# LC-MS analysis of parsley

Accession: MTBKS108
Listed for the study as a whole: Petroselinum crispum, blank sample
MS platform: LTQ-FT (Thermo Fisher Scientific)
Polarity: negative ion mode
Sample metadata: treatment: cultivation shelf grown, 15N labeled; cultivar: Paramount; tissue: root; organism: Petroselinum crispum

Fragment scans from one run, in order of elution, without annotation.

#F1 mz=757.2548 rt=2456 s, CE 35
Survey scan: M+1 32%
major (>20%): 713.3338	579.3391	671.3275	541.0751	669.5227	720.3931	471.1628	677.4283
minor (<20%): 687.1478	627.2930	694.6102	710.8751	593.4003	581.5018	481.1627	607.4410	737.4729	619.2385	665.7112	740.3302	659.3998	595.5743	635.4856	547.1450	683.6085	483.4120	353.3217	514.9374	695.5213	441.2717	738.4570	585.5905	475.1581	667.2939	739.4837	633.3506

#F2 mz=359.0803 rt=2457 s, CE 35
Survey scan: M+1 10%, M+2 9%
major (>20%): 205.0821	315.2076	139.0603
minor (<20%): 279.1403	249.0894	235.1132	137.0553	122.0655	248.0886	341.3626	187.1490	168.1033

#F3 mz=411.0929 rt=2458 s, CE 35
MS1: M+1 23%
major (>20%): 367.3115	365.1501	241.0114
minor (<20%): 366.6898	256.7699	162.9045	351.3295	207.1514	368.3579	391.2292	323.9089	249.2102	387.8481	237.2062	315.0485	375.0881	393.3847	305.2838	243.0270	363.2121	350.2562	395.4104	379.3266	205.0193	396.3396	203.0211	301.2761	261.2874

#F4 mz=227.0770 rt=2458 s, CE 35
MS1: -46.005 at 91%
major (>20%): 180.9984
minor (<20%): 183.1951	209.1232

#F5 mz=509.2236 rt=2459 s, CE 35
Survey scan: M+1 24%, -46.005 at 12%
major (>20%): 463.1599	311.0803
minor (<20%): 491.3130	347.2651	465.2053	167.0580	449.4051

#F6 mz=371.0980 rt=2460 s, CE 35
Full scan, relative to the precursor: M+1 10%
major (>20%): 249.1242
minor (<20%): 209.0350	353.2260	231.1140

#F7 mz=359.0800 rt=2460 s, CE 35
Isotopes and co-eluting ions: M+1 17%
major (>20%): 205.0700	315.1454	139.0148
minor (<20%): 279.1532	249.0797	235.1449	137.1406	122.0803	247.9259	187.1563	168.1069	341.3076	124.0276

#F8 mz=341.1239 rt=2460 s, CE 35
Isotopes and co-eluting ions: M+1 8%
major (>20%): 161.0428	261.1810	179.0536	193.0764	181.0588	100.9613	112.9638
minor (<20%): 118.9448	323.2069	297.2115	143.0261	153.0705	131.0470	207.0652	96.8628	223.0908	197.1773	309.1899	220.9471	251.2303	121.0600	148.9459	203.1475	211.1755	243.0671	150.9988	188.9634	177.0169

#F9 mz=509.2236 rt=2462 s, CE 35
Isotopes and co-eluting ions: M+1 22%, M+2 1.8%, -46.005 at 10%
major (>20%): 463.2796	311.0920
minor (<20%): 347.2143	491.3788	462.3867	465.1071	449.4072	166.9722	283.0046	333.1757

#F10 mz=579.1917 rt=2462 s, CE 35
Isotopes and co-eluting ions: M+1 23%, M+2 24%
major (>20%): 371.2817	383.2601	532.9268	561.2745	381.3997	399.4097	345.2314
minor (<20%): 543.3193	417.3306	531.2722	491.3112	327.1743	427.3774	375.3218	535.4869	353.2107	459.1801	549.2852	483.2280	309.1649	389.0627	560.2410	447.2814	505.5901	517.4738	409.1939	457.3267

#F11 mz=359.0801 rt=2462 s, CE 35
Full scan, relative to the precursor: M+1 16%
major (>20%): 205.1002	315.1584	139.0381	279.1620
minor (<20%): 249.0697	235.1082	136.9884	248.2263	341.2818	122.0804	187.1447	168.0636	124.0486

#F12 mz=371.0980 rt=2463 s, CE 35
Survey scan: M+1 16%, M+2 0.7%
major (>20%): 249.1082
minor (<20%): 209.1095	231.0951
